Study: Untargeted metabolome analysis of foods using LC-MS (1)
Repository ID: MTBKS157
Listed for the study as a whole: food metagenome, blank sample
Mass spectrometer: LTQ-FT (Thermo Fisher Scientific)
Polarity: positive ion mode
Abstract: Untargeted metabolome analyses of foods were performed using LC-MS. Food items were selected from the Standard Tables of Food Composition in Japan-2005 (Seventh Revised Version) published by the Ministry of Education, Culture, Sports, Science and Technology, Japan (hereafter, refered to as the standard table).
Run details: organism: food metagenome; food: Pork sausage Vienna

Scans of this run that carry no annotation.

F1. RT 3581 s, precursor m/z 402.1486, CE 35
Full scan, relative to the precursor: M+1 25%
361.1548 | 100
371.8848 | 3
378.0027 | 3
378.8100 | 9
383.7061 | 2
384.3851 | 5

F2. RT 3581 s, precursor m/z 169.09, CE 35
109.0321 | 2
136.8894 | 100
153.9610 | 2

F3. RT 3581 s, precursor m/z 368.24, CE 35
275.2406 | 1
322.3015 | 1
332.1833 | 4
350.2368 | 100

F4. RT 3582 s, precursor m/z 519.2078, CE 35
205.1510 | 16
227.1770 | 10
281.2725 | 44
307.0364 | 14
351.3044 | 27
354.1063 | 8
361.2829 | 6
370.2392 | 11
392.7242 | 23
394.9064 | 13
406.3934 | 10
412.0302 | 6
432.3297 | 7
433.0838 | 18
439.0392 | 10
455.1463 | 12
470.1149 | 21
473.5031 | 14
474.4944 | 4
478.1229 | 19
483.4472 | 10
487.3553 | 9
489.5962 | 35
497.3344 | 5
501.1188 | 100
503.3253 | 6
504.5060 | 25

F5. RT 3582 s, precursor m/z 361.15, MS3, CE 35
300.9748 | 1
316.3062 | 6
331.1499 | 2
346.1213 | 100

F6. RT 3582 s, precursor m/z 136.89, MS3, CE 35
80.9359 | 5
90.9857 | 5
106.8960 | 1
109.0021 | 100

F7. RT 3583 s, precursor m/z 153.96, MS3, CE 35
107.0525 | 98
107.7082 | 53
138.8880 | 100

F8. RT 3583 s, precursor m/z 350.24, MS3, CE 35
120.9272 | 3
130.8058 | 1
158.9367 | 2
183.2220 | 1
193.0146 | 2
206.1360 | 4
228.1827 | 1
229.4727 | 7
239.2645 | 2
252.1114 | 4
256.9902 | 15
270.2625 | 2
275.2081 | 65
277.4199 | 6
286.3744 | 4
287.4193 | 10
293.4321 | 13
304.2663 | 100
322.2989 | 95
330.1071 | 7
332.2732 | 100

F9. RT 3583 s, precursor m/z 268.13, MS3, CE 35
212.1438 | 100
252.1432 | 8

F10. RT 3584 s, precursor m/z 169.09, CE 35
109.0325 | 2
136.9421 | 100

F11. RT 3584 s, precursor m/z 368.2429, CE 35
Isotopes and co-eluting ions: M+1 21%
275.3057 | 2
322.1470 | 2
331.7253 | 1
332.3271 | 4
350.2074 | 100

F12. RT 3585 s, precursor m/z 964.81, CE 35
278.7134 | 9
508.4055 | 43
662.9731 | 48
716.6932 | 64
766.1784 | 64
822.4265 | 52
877.6776 | 100
879.4261 | 69
947.7161 | 74
956.1396 | 84

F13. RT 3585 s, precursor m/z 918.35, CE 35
343.0698 | 1
364.2162 | 9
476.4107 | 6
611.2559 | 100
661.3715 | 5
666.1919 | 3
682.5707 | 4
721.0666 | 1
757.2364 | 1
806.6492 | 5
859.1443 | 1
860.4478 | 10
874.4491 | 4
886.4672 | 2
910.2657 | 1

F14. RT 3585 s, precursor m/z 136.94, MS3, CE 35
80.8622 | 4
91.0358 | 8
106.9377 | 2
108.9233 | 100

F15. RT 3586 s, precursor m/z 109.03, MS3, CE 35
81.0882 | 53
91.0661 | 100

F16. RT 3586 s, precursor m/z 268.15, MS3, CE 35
120.0399 | 1
166.1438 | 1
212.1340 | 100
252.1765 | 2

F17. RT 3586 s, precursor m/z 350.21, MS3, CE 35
161.1249 | 1
185.2597 | 2
206.1647 | 2
215.2330 | 2
228.1584 | 4
239.2535 | 6
240.5295 | 2
241.9484 | 1
256.1288 | 2
257.2673 | 10
275.2629 | 65
286.2987 | 4
287.2649 | 2
290.3450 | 2
293.0243 | 6
304.3413 | 78
307.8764 | 1
314.5444 | 3
320.8735 | 1
322.2525 | 81
332.2604 | 100

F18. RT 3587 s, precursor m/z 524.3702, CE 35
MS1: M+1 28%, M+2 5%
184.0548 | 14
506.4495 | 100

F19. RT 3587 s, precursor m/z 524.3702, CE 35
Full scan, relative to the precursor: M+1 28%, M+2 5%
184.0571 | 19
184.9688 | 2
489.3798 | 1
506.4565 | 100
507.4487 | 98

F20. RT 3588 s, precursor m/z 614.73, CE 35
281.1614 | 25
349.3009 | 30
389.8243 | 16
410.2209 | 38
439.7211 | 12
452.3444 | 58
463.2536 | 17
464.9682 | 14
484.4279 | 12
498.1078 | 14
512.6996 | 22
515.1782 | 19
529.5462 | 33
535.1420 | 16
551.0214 | 35
555.0815 | 33
557.7570 | 19
558.3579 | 15
575.9566 | 17
578.3392 | 40
579.2795 | 24
587.8331 | 30
591.7343 | 41
593.0707 | 59
596.6359 | 100
597.4227 | 60
605.8228 | 76
606.5934 | 19

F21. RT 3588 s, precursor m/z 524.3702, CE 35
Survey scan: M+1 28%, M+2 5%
184.0367 | 14
185.1073 | 6
231.1967 | 1
282.1766 | 2
326.3749 | 1
329.4046 | 3
335.2734 | 3
357.1959 | 3
361.4146 | 2
387.3827 | 1
405.1237 | 2
421.3400 | 4
468.4375 | 4
478.0250 | 1
480.7776 | 2
483.1584 | 1
484.4264 | 2
485.3193 | 4
489.7989 | 2
494.2892 | 15
495.2692 | 2
506.5974 | 12
507.4648 | 49
508.3749 | 100
509.3841 | 3
511.1164 | 1
514.4754 | 5
516.5388 | 1

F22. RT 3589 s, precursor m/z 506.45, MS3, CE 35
163.0181 | 3
267.1809 | 1
311.4852 | 2
447.3158 | 100
492.2186 | 1

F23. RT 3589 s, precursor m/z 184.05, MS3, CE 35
85.8822 | 100
103.8586 | 6
124.9592 | 26
166.2590 | 3

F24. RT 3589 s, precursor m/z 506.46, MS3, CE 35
162.9572 | 4
311.5137 | 5
378.5983 | 2
447.3212 | 100
448.4065 | 35
492.2061 | 1

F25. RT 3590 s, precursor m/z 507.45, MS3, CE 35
163.2412 | 2
181.1274 | 3
312.5721 | 3
339.1071 | 3
447.3189 | 14
448.3004 | 100
480.3747 | 1
489.1695 | 3
490.7320 | 1

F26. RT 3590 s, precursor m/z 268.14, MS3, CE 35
166.2153 | 1
212.1066 | 100
252.1510 | 10

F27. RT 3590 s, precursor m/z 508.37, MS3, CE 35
180.9552 | 2
312.6092 | 11
313.4266 | 5
343.1052 | 3
353.2043 | 12
358.3007 | 3
373.9561 | 10
414.9353 | 3
419.0558 | 18
421.3101 | 100
447.3891 | 31
448.4692 | 49
449.5152 | 88
455.1103 | 4
461.7288 | 3
467.2942 | 9
483.7326 | 12
491.1319 | 12

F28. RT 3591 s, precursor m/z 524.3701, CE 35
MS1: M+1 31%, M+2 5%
184.0165 | 14
258.1158 | 2
506.4880 | 100

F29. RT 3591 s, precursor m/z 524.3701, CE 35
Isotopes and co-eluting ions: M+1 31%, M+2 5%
184.0804 | 19
185.2164 | 3
506.3885 | 100
507.4462 | 95

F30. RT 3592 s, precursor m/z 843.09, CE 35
363.1248 | 28
481.1293 | 23
550.7109 | 20
560.2990 | 35
645.3246 | 16
675.4718 | 100
728.0550 | 17
738.3832 | 19
786.9770 | 89
813.7617 | 56
824.3348 | 37
825.2238 | 61
839.9056 | 34

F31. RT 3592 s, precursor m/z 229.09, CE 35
145.0346 | 3
146.8882 | 3
151.1515 | 3
161.1235 | 7
164.9479 | 3
172.8626 | 3
187.0774 | 4
192.8641 | 6
198.9312 | 4
201.0042 | 1
207.2610 | 3
211.1293 | 100
212.2538 | 2
214.9166 | 2

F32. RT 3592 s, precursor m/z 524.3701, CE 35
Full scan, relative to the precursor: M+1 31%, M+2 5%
183.8321 | 7
185.1261 | 5
186.0952 | 6
274.9018 | 2
316.0369 | 3
329.2531 | 20
333.3325 | 1
341.3712 | 9
347.3249 | 7
359.1318 | 3
365.2637 | 3
390.4001 | 3
400.0112 | 3
405.1193 | 2
420.8857 | 3
437.3870 | 4
443.1667 | 2
448.1436 | 3
465.3782 | 10
466.8599 | 5
481.3336 | 3
491.4605 | 2
494.2548 | 19
506.5143 | 3
507.5351 | 85
508.4942 | 100
509.2355 | 2
514.4814 | 2

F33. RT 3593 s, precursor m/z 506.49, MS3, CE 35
163.0208 | 1
311.4543 | 5
447.3948 | 100
462.5471 | 1

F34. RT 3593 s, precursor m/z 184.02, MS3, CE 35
59.8410 | 35
71.0482 | 15
85.9720 | 100
103.6191 | 9
124.9467 | 56
165.9011 | 18

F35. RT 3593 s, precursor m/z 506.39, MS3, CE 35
162.9554 | 3
163.9617 | 2
267.0201 | 1
311.2581 | 5
312.7348 | 2
323.4173 | 3
324.2911 | 4
447.3481 | 100
448.3417 | 27
498.0216 | 1

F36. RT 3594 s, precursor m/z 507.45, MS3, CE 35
167.2862 | 1
183.8850 | 2
447.2637 | 10
448.3144 | 100
449.0211 | 2

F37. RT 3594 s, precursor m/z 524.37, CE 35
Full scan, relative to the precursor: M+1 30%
184.0468 | 14
506.5367 | 100

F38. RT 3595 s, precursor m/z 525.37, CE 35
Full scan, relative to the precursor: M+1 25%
184.0074 | 22
185.1248 | 2
506.4637 | 100
507.4409 | 67

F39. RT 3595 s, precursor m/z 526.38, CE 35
183.9917 | 14
185.1951 | 3
186.0304 | 2
235.2331 | 1
302.9503 | 1
313.2047 | 1
329.2649 | 8
341.2098 | 2
372.1953 | 2
375.2793 | 1
384.1827 | 2
391.1245 | 1
395.4586 | 2
420.9820 | 1
439.1832 | 1
450.3027 | 2
464.0730 | 2
477.2878 | 1
479.1436 | 1
494.3095 | 9
496.2342 | 1
507.5231 | 85
508.3968 | 100
509.5264 | 4
510.4327 | 2
511.6693 | 3
516.0070 | 1

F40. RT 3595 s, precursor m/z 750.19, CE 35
333.8701 | 14
349.7658 | 19
380.1197 | 16
386.3164 | 5
438.8604 | 55
458.7675 | 10
465.4045 | 12
484.3992 | 12
505.8996 | 22
530.0817 | 32
560.2160 | 15
570.1377 | 21
577.4561 | 20
592.9276 | 10
637.5628 | 16
652.2175 | 12
653.1437 | 14
685.8927 | 14
704.9609 | 46
705.6125 | 14
717.2107 | 19
718.5125 | 13
730.0087 | 42
731.3257 | 49
731.9899 | 100

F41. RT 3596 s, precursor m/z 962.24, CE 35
449.1345 | 25
459.3915 | 12
493.3530 | 6
613.6086 | 16
783.4383 | 62
784.5380 | 10
785.5584 | 27
786.5853 | 18
798.9036 | 16
809.5256 | 12
811.1392 | 33
918.2613 | 4
924.8138 | 100
943.4627 | 30
946.6240 | 11
954.2725 | 8

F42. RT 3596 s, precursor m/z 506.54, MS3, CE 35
311.4309 | 2
323.4030 | 2
447.3723 | 100
458.3064 | 1

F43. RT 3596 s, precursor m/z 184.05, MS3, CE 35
60.0954 | 12
83.8887 | 12
85.9969 | 100
125.0119 | 53
165.9171 | 4

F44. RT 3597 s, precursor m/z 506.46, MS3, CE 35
166.0738 | 2
167.1346 | 2
311.2540 | 7
312.4620 | 1
447.3018 | 100
448.3690 | 56

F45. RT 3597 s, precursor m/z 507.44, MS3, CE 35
162.8768 | 3
282.5072 | 2
312.4199 | 25
403.0406 | 8
447.8574 | 51
448.4796 | 100
489.3274 | 4
490.2596 | 6

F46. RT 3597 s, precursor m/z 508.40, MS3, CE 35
165.9995 | 5
249.1583 | 2
297.0185 | 3
312.4084 | 5
313.4477 | 5
325.3921 | 10
347.3908 | 3
354.5629 | 12
372.2217 | 6
421.2026 | 100
428.8069 | 12
436.4569 | 29
448.2380 | 24
449.3470 | 48
450.5876 | 18
460.1827 | 2
464.5864 | 9
492.4351 | 7

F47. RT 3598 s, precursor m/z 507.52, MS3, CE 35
184.1485 | 18
269.1115 | 6
312.4594 | 24
367.2498 | 8
428.1199 | 5
435.4778 | 3
447.3059 | 3
448.3332 | 87
449.3589 | 100
465.3065 | 8
480.6085 | 2
499.2581 | 15

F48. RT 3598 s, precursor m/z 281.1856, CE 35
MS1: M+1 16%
152.0170 | 3
153.0236 | 3
159.1094 | 3
174.2149 | 1
175.9695 | 1
199.0925 | 2
201.1588 | 7
216.1168 | 3
217.2054 | 2
218.1904 | 34
234.1919 | 100
235.1786 | 9
240.1259 | 2
258.1447 | 1
263.2228 | 2

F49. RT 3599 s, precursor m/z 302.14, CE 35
111.8476 | 2
153.1507 | 1
168.9368 | 1
178.0848 | 3
201.2515 | 2
242.2249 | 2
257.2137 | 1
266.1256 | 2
267.1957 | 1
271.1859 | 1
272.2321 | 3
281.1982 | 3
284.1760 | 100
285.1056 | 4

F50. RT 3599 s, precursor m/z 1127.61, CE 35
325.1934 | 35
717.4288 | 18
928.3123 | 27
1028.8556 | 47
1078.6838 | 100

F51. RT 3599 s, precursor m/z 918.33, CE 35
307.8793 | 2
447.9135 | 3
475.9780 | 2
557.4023 | 2
598.3559 | 8
599.4251 | 3
611.2003 | 100
681.3182 | 3
761.4074 | 18
771.5054 | 8
783.3405 | 5
789.3112 | 16
837.3488 | 9
846.1762 | 12
858.9153 | 11
885.9235 | 5
886.8281 | 10
900.4295 | 9
901.7017 | 4
